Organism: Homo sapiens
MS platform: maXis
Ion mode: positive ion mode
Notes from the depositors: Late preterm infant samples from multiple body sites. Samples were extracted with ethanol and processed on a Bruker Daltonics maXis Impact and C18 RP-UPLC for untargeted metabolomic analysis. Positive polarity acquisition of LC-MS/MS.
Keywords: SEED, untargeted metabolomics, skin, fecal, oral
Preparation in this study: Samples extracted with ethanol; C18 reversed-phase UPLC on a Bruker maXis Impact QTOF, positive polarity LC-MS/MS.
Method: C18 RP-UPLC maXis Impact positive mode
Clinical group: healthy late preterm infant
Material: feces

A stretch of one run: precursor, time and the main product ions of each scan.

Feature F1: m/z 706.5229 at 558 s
87.0456:17, 99.0793:11, 108.0877:31, 115.0764:21, 117.0936:30, 157.1233:24
175.1347:22, 365.1403:100, 366.1453:19, 651.3463:12

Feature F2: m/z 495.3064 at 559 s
494.5698:28, 495.2263:4, 495.3052:100, 495.5726:14

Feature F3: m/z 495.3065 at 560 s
354.8185:6, 495.3051:100

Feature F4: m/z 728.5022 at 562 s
115.0779:6, 313.2026:3, 337.1100:8, 503.3281:4, 568.4966:6, 570.4836:4
725.4118:3, 726.4869:8, 726.9921:6, 728.5047:100

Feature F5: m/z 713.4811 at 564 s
87.0447:3, 115.0767:2, 337.1091:2, 341.1997:2, 447.2984:3, 505.3394:2
690.4842:4, 690.9815:2, 711.5404:2, 713.4816:100

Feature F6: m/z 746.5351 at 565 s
117.0922:98, 175.1358:100, 233.1769:51, 389.2560:64, 447.2971:100, 505.3408:58
563.3816:63, 621.4254:57, 679.4720:39, 737.5081:46

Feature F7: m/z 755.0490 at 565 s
117.0927:76, 157.1062:49, 175.1350:74, 186.1271:68, 389.2541:79, 447.2973:100
505.3374:82, 563.3798:70, 621.4226:60, 679.4650:65

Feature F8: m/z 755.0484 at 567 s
117.0924:53, 157.1055:45, 175.1350:59, 233.1781:45, 389.2551:60, 447.2968:100
505.3390:47, 563.3834:74, 621.4232:51, 679.4697:46

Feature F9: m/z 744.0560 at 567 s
115.0762:45, 117.0922:100, 175.1359:67, 233.1778:53, 389.2553:83, 447.2969:86
505.3398:76, 563.3812:82, 621.4209:61, 679.4664:43

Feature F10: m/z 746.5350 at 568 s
115.0767:57, 117.0923:100, 157.1052:52, 175.1354:73, 389.2562:88, 447.2971:89
505.3395:84, 563.3808:66, 621.4250:65, 679.4632:59

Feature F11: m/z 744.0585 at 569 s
115.0762:53, 117.0922:100, 175.1348:73, 233.1776:53, 389.2544:86, 447.2967:78
505.3390:76, 563.3811:61, 621.4243:48, 679.4658:51

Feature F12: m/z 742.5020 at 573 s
87.0451:4, 115.0765:5, 117.0934:3, 200.1211:2, 337.1103:2, 389.2526:2
447.2943:2, 505.3406:2, 737.4967:2, 742.5025:100

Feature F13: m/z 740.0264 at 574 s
87.0449:100, 117.0923:49, 175.1338:52, 337.1068:82, 417.2542:56, 621.4301:54
719.4990:86, 720.0027:52, 737.5114:69, 738.5068:54

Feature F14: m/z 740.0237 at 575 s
87.0452:100, 117.0925:70, 175.1356:45, 200.1216:44, 203.1296:68, 229.1434:41
475.2920:54, 679.4674:41, 737.5148:96, 738.5175:46

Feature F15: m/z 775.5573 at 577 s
117.0923:100, 175.1342:87, 186.1253:43, 233.1761:47, 389.2553:67, 447.2967:76
505.3415:86, 563.3842:55, 679.4666:46, 737.5065:43

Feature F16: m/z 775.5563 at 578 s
117.0922:100, 157.1221:38, 175.1354:67, 389.2552:61, 447.2972:85, 505.3381:54
563.3788:52, 621.4268:58, 679.4642:49, 737.5052:36

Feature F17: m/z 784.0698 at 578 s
117.0920:98, 175.1348:73, 186.1261:46, 389.2562:78, 447.2973:100, 505.3393:96
563.3804:77, 621.4259:77, 679.4644:51, 737.5084:47

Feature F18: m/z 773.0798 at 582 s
115.0762:34, 117.0922:64, 175.1345:48, 389.2554:37, 447.2980:53, 505.3414:43
563.3819:48, 621.4236:37, 679.4642:33, 771.5227:100

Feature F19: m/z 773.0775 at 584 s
115.0761:16, 117.0919:10, 175.1346:7, 389.2540:10, 445.2809:7, 447.2976:15
505.3379:11, 563.3786:8, 621.4200:9, 771.5232:100

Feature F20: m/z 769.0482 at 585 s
87.0449:71, 99.0813:60, 115.0767:64, 117.0914:100, 157.1264:58, 200.1225:91
203.1289:63, 337.1081:80, 621.4199:55, 737.5134:56

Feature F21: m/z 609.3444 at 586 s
337.1136:4, 607.3199:4, 609.3464:100

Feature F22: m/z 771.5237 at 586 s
87.0451:3, 99.0813:2, 115.0758:2, 175.1342:3, 417.2487:2, 447.2950:4
563.3917:2, 621.4216:2, 737.5060:2, 771.5233:100

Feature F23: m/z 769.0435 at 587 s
87.0441:100, 115.0764:53, 117.0930:61, 175.1340:61, 200.1219:75, 337.1087:95
475.2972:59, 563.3735:63, 748.5202:54, 749.0150:65

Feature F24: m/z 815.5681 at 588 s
117.0909:3, 175.1336:3, 186.1264:3, 389.2555:3, 447.2971:4, 505.3409:4
621.4215:4, 679.4583:4, 737.5113:3, 815.5680:100

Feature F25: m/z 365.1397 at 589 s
243.1026:4, 365.1408:100

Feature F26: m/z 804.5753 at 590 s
117.0924:100, 175.1346:65, 186.1262:52, 233.1767:53, 389.2528:63, 447.2945:78
505.3379:72, 563.3832:57, 621.4255:60, 679.4640:53

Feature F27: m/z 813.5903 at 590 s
117.0917:96, 175.1342:75, 186.1259:67, 389.2531:82, 447.2961:85, 505.3371:92
563.3784:100, 621.4250:84, 679.4662:84, 737.5043:63

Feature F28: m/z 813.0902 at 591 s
117.0924:84, 157.1061:52, 175.1356:74, 389.2547:72, 447.2971:100, 505.3385:94
563.3799:85, 621.4229:84, 679.4637:76, 737.5101:62

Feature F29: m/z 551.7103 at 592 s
174.0702:4, 203.0968:7, 204.0892:5, 209.0334:5, 247.0482:5, 249.0603:6
365.1421:5, 389.2545:5, 505.3462:5, 551.7097:100

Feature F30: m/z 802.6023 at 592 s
117.0926:100, 175.1344:67, 233.1783:50, 389.2546:63, 447.2964:93, 505.3398:88
563.3805:83, 621.4220:74, 679.4659:55, 737.5074:50

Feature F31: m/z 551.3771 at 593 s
174.0718:17, 203.0948:10, 209.0344:7, 232.1159:7, 247.0483:8, 249.0464:5
249.0678:7, 307.1134:9, 423.1924:5, 551.3760:100

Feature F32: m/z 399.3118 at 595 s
115.9666:13, 116.9700:9, 133.9760:9, 399.3106:100

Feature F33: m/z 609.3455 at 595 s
607.3201:3, 609.3438:100

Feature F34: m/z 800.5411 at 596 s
115.0767:10, 117.0913:9, 175.1343:14, 447.2988:9, 505.3373:10, 563.3848:9
621.4188:10, 679.4689:8, 737.5040:7, 800.5453:100

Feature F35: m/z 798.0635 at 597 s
87.0457:100, 99.0813:55, 108.0874:45, 115.0739:56, 117.0923:84, 157.1232:53
175.1342:68, 229.1473:45, 233.1743:42, 795.5527:80

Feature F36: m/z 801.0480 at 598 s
87.0444:8, 117.0920:10, 175.1349:9, 389.2512:9, 447.3001:8, 505.3385:9
679.4651:9, 795.5456:8, 799.5440:9, 801.0456:100

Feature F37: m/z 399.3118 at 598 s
115.9663:12, 116.9733:8, 117.9598:6, 133.9747:7, 149.9879:7, 247.9296:7
337.1101:5, 399.3132:100

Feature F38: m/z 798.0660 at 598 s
87.0463:94, 99.0832:41, 117.0926:68, 157.1251:71, 175.1338:100, 200.1252:62
233.1778:50, 365.1389:47, 737.5081:59, 795.5535:57

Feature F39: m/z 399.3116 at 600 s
115.9647:19, 117.9590:5, 133.9747:7, 337.1102:6, 379.3166:6, 397.3359:5
399.3103:100

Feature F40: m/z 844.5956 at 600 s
117.0916:3, 157.1040:3, 186.1283:3, 337.1060:3, 447.2953:3, 505.3423:3
563.3748:3, 621.4346:4, 679.4666:5, 844.5885:100

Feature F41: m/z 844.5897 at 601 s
117.0925:4, 186.1250:4, 389.2550:5, 447.2974:5, 505.3379:6, 563.3826:5
621.4155:4, 679.4695:4, 737.5121:4, 844.5880:100

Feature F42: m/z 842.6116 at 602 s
117.0922:100, 157.1062:63, 175.1340:64, 389.2555:76, 447.2982:82, 505.3366:77
563.3748:58, 621.4193:69, 679.4697:75, 737.5078:51

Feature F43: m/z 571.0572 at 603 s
155.0801:5, 174.0775:3, 203.0936:4, 209.0328:4, 232.1119:3, 337.1063:3
505.3374:6, 563.3801:4, 568.4954:7, 571.0588:100

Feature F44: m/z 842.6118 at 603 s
117.0921:89, 175.1350:91, 186.1259:70, 389.2564:85, 447.2955:100, 505.3400:91
563.3800:98, 621.4266:92, 679.4655:98, 795.5492:56

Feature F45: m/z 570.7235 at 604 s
203.0964:3, 232.1166:3, 247.0501:3, 249.0665:4, 307.1048:3, 389.2569:3
447.2952:3, 505.3392:3, 563.3815:6, 570.7231:100

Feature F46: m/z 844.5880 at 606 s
117.0922:5, 175.1334:3, 186.1263:3, 389.2531:3, 447.2938:5, 505.3367:5
563.3784:4, 621.4245:3, 679.4650:4, 844.5880:100

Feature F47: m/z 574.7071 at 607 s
174.0743:20, 209.0312:15, 249.0653:27, 307.1041:16, 481.2365:17, 563.3793:13
571.0641:17, 571.3921:100, 571.7228:35, 572.0599:20

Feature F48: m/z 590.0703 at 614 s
174.0739:3, 203.0950:3, 204.0946:2, 232.1175:2, 249.0646:3, 389.2538:3
447.2968:5, 505.3402:3, 563.3805:6, 590.0699:100

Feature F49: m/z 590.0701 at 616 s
117.0927:2, 174.0743:2, 203.0944:3, 232.1169:2, 249.0655:3, 389.2544:3
447.2918:4, 505.3360:4, 563.3823:3, 590.0703:100

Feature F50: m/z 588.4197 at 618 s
117.0922:41, 203.0926:50, 232.1166:51, 380.2508:36, 389.2537:77, 438.2936:39
447.2936:100, 505.3393:57, 558.0205:61, 563.3793:90

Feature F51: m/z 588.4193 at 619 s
117.0916:46, 174.0753:59, 203.0935:54, 232.1157:53, 233.1782:45, 389.2515:91
447.2939:100, 505.3416:54, 558.0179:82, 563.3802:71

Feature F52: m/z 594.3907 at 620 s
174.0744:29, 203.0948:26, 209.0325:25, 232.1175:17, 307.1058:17, 447.2948:17
563.3794:23, 590.7359:33, 591.0730:100, 591.4073:43

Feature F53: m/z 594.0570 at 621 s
174.0747:8, 203.0934:7, 209.0335:8, 249.0634:11, 505.3387:9, 563.3826:7
590.4028:21, 590.7380:100, 591.0712:40, 591.4096:18

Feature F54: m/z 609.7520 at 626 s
117.0919:3, 155.0799:2, 174.0754:2, 389.2539:5, 438.2983:2, 447.2910:4
505.3362:5, 563.3787:3, 564.3764:3, 609.7512:100

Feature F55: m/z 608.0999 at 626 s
117.0917:69, 380.2523:59, 389.2513:91, 409.2679:48, 438.2946:57, 447.2953:96
467.3125:52, 496.3322:56, 505.3361:100, 563.3796:100

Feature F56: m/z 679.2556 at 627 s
337.0334:2, 337.1085:44, 338.1135:10, 365.1393:100, 366.1416:25, 367.1440:4

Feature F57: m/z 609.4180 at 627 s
117.0923:3, 174.0732:2, 313.2043:3, 380.2493:3, 389.2550:4, 438.2908:2
447.2941:5, 505.3361:4, 563.3809:4, 609.4175:100

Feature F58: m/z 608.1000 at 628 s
117.0917:40, 157.1040:35, 331.2098:44, 380.2503:38, 389.2532:57, 409.2675:49
438.2910:75, 447.2957:100, 505.3380:67, 563.3798:56

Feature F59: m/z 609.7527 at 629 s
117.0923:2, 174.0729:2, 249.0629:2, 389.2509:4, 409.2704:3, 438.2899:2
447.2960:6, 505.3383:5, 563.3787:4, 609.7520:100

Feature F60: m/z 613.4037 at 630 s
174.0724:6, 249.0655:7, 563.3790:5, 609.4231:6, 609.7514:45, 610.0864:100
610.3469:12, 610.4208:62, 610.7556:18, 611.0856:6

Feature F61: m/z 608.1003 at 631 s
117.0921:42, 380.2502:43, 389.2529:77, 409.2728:44, 438.2910:49, 447.2944:100
467.3127:40, 496.3353:42, 505.3372:69, 563.3803:55

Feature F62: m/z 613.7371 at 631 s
174.0739:18, 203.0941:19, 249.0634:21, 505.3361:16, 563.3809:17, 610.0860:73
610.3469:17, 610.4224:100, 610.7548:53, 611.0919:16

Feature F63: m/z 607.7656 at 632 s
117.0920:55, 313.2030:35, 380.2494:39, 389.2522:73, 409.2701:42, 438.2912:39
447.2953:100, 496.3322:39, 505.3400:93, 563.3771:78

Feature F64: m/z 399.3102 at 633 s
115.9656:16, 116.9718:8, 117.9592:8, 133.9734:8, 149.9857:8, 399.3112:100

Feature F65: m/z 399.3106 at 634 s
115.9653:17, 116.9741:11, 117.9612:10, 133.9767:8, 135.9710:4, 149.9870:4
399.3112:100

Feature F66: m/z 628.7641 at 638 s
117.0916:5, 313.2017:4, 380.2462:3, 389.2503:6, 438.2896:4, 447.2950:6
505.3300:6, 563.3744:5, 621.4251:5, 628.7643:100

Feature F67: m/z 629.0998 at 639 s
117.0916:3, 380.2493:3, 389.2517:4, 438.2901:3, 447.2945:7, 496.3342:3
505.3396:4, 563.3815:3, 621.4211:4, 629.0999:100

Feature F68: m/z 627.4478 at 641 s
117.0907:21, 389.2547:26, 409.2712:32, 438.2903:20, 447.2941:39, 496.3373:21
505.3403:22, 563.3795:28, 621.4213:32, 624.0382:100

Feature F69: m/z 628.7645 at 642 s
380.2500:3, 389.2530:6, 409.2705:3, 438.2928:4, 447.2954:6, 467.3144:4
505.3354:5, 563.3813:5, 621.4232:5, 628.7650:100

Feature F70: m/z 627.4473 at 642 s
117.0919:29, 175.1347:26, 389.2526:47, 409.2726:35, 447.2961:51, 496.3326:26
505.3392:69, 563.3793:41, 621.4225:47, 624.0374:100

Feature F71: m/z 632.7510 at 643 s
249.0652:4, 447.2985:4, 505.3356:4, 621.4207:4, 628.7706:4, 629.0989:47
629.4342:100, 629.7675:57, 630.1028:19, 630.4315:5

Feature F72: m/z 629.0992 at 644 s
117.0917:3, 389.2542:4, 409.2729:3, 438.2929:4, 447.2958:6, 467.3129:3
505.3376:4, 563.3792:4, 621.4211:6, 629.0994:100

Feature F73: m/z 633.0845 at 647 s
174.0730:15, 203.0953:11, 249.0642:11, 563.3775:10, 621.4185:12, 629.1011:18
629.4333:84, 629.7678:100, 630.1022:43, 630.4380:12

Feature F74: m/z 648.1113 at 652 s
117.0915:5, 175.1332:5, 337.1057:27, 389.2534:8, 438.2883:6, 447.2916:7
467.3135:5, 505.3360:4, 563.3799:4, 648.1121:100

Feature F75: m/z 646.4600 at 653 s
117.0927:71, 337.1049:100, 389.2541:59, 438.2892:87, 447.2966:98, 467.3126:51
496.8338:50, 505.3358:62, 563.3836:55, 621.4207:70

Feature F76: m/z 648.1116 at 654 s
337.1061:14, 380.2487:4, 389.2542:5, 409.2697:6, 438.2904:5, 447.2944:5
505.3376:4, 563.3762:4, 621.4221:6, 648.1121:100

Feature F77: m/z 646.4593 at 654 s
117.0923:55, 337.1094:72, 389.2502:82, 409.2692:59, 438.2918:74, 447.2989:100
496.3372:69, 505.3344:89, 563.3837:80, 621.4225:98

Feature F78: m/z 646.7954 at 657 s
117.0918:72, 380.2481:53, 389.2525:72, 409.2699:74, 438.2903:57, 447.2948:100
467.3127:62, 505.3370:96, 563.3795:97, 621.4232:81

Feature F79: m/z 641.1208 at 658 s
117.0918:89, 175.1353:66, 389.2531:88, 409.2698:91, 438.2908:67, 447.2948:100
467.3115:63, 505.3396:62, 563.3795:84, 621.4206:55

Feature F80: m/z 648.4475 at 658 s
337.1068:4, 389.2537:5, 409.2707:4, 438.2902:4, 447.2957:5, 467.3125:4
505.3366:5, 563.3795:5, 621.4204:5, 648.4468:100

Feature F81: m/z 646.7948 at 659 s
117.0919:53, 380.2503:57, 389.2545:72, 409.2704:67, 438.2921:60, 447.2962:100
467.3140:58, 505.3389:68, 563.3783:65, 621.4232:74

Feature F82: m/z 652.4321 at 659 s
174.0750:9, 337.1060:29, 338.1097:6, 563.3812:6, 621.4196:7, 648.4456:16
648.7813:90, 649.1149:100, 649.4495:43, 649.7838:16

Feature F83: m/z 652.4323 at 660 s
174.0731:8, 249.0641:6, 337.1074:35, 338.1131:8, 621.4202:7, 648.4470:18
648.7809:99, 649.1156:100, 649.4500:56, 649.7871:15

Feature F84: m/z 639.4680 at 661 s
117.0915:74, 175.1349:65, 380.2500:84, 389.2545:81, 409.2708:95, 438.2905:78
447.2951:100, 467.3146:68, 496.3322:69, 505.3333:78

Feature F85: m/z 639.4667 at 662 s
117.0919:71, 175.1342:53, 380.2498:75, 389.2532:89, 409.2701:98, 438.2911:89
447.2954:100, 467.3117:97, 505.3371:90, 563.3807:53

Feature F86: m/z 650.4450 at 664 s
337.1067:5, 621.4196:2, 648.1115:90, 648.4470:100, 648.7805:59

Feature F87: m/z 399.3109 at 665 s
115.9642:19, 116.9728:15, 117.9598:9, 118.9666:6, 133.9759:12, 149.9857:6
151.9857:6, 331.9538:6, 396.4223:13, 399.3120:100

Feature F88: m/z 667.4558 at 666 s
174.0718:8, 232.1163:9, 261.1378:9, 447.2957:8, 496.3391:6, 505.3369:9
563.3777:8, 648.1115:14, 648.4441:11, 667.4573:100

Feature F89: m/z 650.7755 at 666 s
337.1082:8, 648.1125:82, 648.4458:100, 648.7811:62, 649.1158:25

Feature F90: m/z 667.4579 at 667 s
115.0760:5, 117.0923:7, 380.2474:6, 409.2696:6, 447.2929:8, 467.3122:5
496.8314:5, 505.3364:6, 525.3519:5, 667.4568:100

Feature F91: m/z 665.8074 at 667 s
117.0915:72, 380.2539:52, 389.2520:98, 447.2937:58, 467.3126:76, 505.3387:66
525.3507:52, 563.3799:100, 621.4214:64, 663.4689:61

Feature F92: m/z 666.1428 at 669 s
117.0926:76, 389.2534:69, 409.2709:80, 438.2935:91, 447.2941:57, 467.3105:69
496.3315:87, 505.3369:89, 563.3824:73, 621.4197:100

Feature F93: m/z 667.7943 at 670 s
117.0925:4, 389.2543:5, 409.2683:8, 438.2907:4, 447.2975:5, 467.3116:6
496.3367:3, 505.3371:5, 621.4177:5, 667.7928:100

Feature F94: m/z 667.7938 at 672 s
380.2495:3, 389.2522:4, 409.2707:4, 438.2950:5, 447.2956:5, 496.3345:3
505.3370:4, 563.3792:5, 621.4229:4, 667.7948:100

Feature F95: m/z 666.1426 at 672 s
117.0924:70, 389.2537:64, 409.2707:67, 438.2883:59, 447.2956:90, 467.3122:75
496.3332:64, 505.3358:84, 563.3791:74, 621.4212:100

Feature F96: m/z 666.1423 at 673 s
117.0913:53, 380.2497:60, 389.2524:77, 409.2702:86, 438.2925:67, 447.2953:100
467.3119:71, 505.3361:76, 563.3808:62, 621.4214:70

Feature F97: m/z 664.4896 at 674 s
117.0916:57, 380.2483:61, 389.2533:75, 409.2711:51, 438.2913:72, 447.2968:100
467.3138:56, 505.3379:70, 563.3790:68, 621.4219:70

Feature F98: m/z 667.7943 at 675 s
389.2534:4, 409.2704:5, 438.2905:5, 447.2968:6, 467.3116:4, 496.3344:3
505.3362:5, 563.3785:4, 621.4204:4, 667.7946:100

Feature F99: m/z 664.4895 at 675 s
117.0919:57, 380.2486:67, 389.2544:81, 409.2700:82, 438.2917:81, 447.2957:100
467.3126:77, 505.3383:91, 563.3777:74, 621.4228:86

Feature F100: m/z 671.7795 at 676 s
174.0744:4, 203.0938:5, 563.3816:3, 621.4217:5, 667.7950:15, 668.1274:100
668.4635:85, 668.7961:44, 669.1313:12, 669.4654:3

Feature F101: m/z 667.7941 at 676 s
380.2488:4, 389.2538:4, 409.2694:4, 438.2918:4, 447.2964:6, 467.3132:4
505.3369:4, 563.3785:4, 621.4220:5, 667.7941:100

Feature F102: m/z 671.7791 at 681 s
203.0952:3, 232.1146:3, 505.3381:3, 621.4227:3, 667.7952:15, 668.1287:100
668.4622:79, 668.7974:41, 669.1270:11, 669.4702:4

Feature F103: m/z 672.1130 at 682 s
174.0745:7, 307.1061:5, 447.2955:5, 621.4221:7, 667.7912:6, 668.1291:15
668.4628:100, 668.7975:69, 669.1324:21, 669.4605:7

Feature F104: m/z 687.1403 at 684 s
380.2514:8, 389.2479:7, 409.2708:9, 438.2899:10, 447.2914:9, 667.4543:12
667.7883:10, 679.4566:6, 685.4432:10, 687.1414:100

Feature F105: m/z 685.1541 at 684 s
186.1299:71, 380.2474:53, 389.2561:85, 409.2676:61, 447.2966:90, 467.3127:84
467.8101:73, 563.3843:100, 619.4049:63, 621.4205:64

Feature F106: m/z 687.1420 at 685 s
389.2490:5, 409.2679:5, 438.2927:8, 447.2971:7, 467.3098:5, 505.3361:5
621.4227:5, 667.8012:4, 679.4605:4, 687.1414:100

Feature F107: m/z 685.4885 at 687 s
380.2482:58, 389.2523:57, 409.2697:89, 438.2896:59, 447.2959:72, 467.3127:100
505.3352:59, 563.3807:59, 621.4176:67, 679.4619:77

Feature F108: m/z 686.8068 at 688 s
175.1341:4, 380.2491:4, 389.2531:5, 409.2706:5, 447.2946:5, 496.3304:5
505.3374:5, 621.4180:5, 679.4575:5, 686.8057:100

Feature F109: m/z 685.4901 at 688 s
117.0913:74, 389.2513:83, 409.2690:77, 438.2892:89, 447.2948:100, 467.3117:73
496.3321:74, 505.3377:84, 563.3771:72, 679.4631:75

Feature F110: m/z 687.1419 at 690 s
117.0918:4, 380.2474:4, 389.2542:4, 409.2704:5, 438.2933:4, 447.2972:5
467.3117:5, 621.4218:4, 679.4628:4, 687.1414:100

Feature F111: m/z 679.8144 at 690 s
337.1082:53, 365.1390:100, 366.1414:23, 389.2524:20, 409.2682:27, 438.2887:26
447.2968:25, 563.3755:21, 677.1264:26, 677.4550:26

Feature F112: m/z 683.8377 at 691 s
380.2493:74, 389.2520:82, 409.2691:82, 438.2908:76, 447.2951:100, 467.3124:73
496.3332:66, 505.3356:74, 621.4174:62, 679.4628:89

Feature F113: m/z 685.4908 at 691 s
389.2545:76, 409.2686:79, 438.2945:100, 447.2967:89, 467.3112:90, 496.3339:69
505.3374:82, 563.3776:73, 621.4222:76, 679.4656:86

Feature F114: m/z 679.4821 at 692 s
117.0914:28, 337.1086:51, 365.1395:100, 366.1412:23, 380.2490:23, 389.2532:29
438.2908:35, 447.2988:34, 496.3356:23, 505.3378:27

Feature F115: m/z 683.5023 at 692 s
175.1351:61, 389.2528:72, 409.2689:91, 438.2916:92, 447.2956:100, 467.3121:83
505.3363:80, 563.3801:63, 621.4213:69, 679.4614:82

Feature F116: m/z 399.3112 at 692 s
115.9650:24, 116.9742:14, 117.9618:6, 133.9767:15, 135.9720:5, 149.9862:8
373.9668:5, 399.3101:100

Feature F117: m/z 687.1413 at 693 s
380.2509:4, 409.2708:4, 438.2907:4, 447.2960:5, 467.3131:4, 505.3376:4
563.3810:4, 621.4218:4, 679.4632:4, 687.1414:100

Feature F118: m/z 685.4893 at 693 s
380.2477:58, 389.2554:70, 409.2720:66, 438.2923:90, 447.2959:100, 467.3121:81
496.3319:62, 505.3364:62, 621.4232:66, 679.4634:78
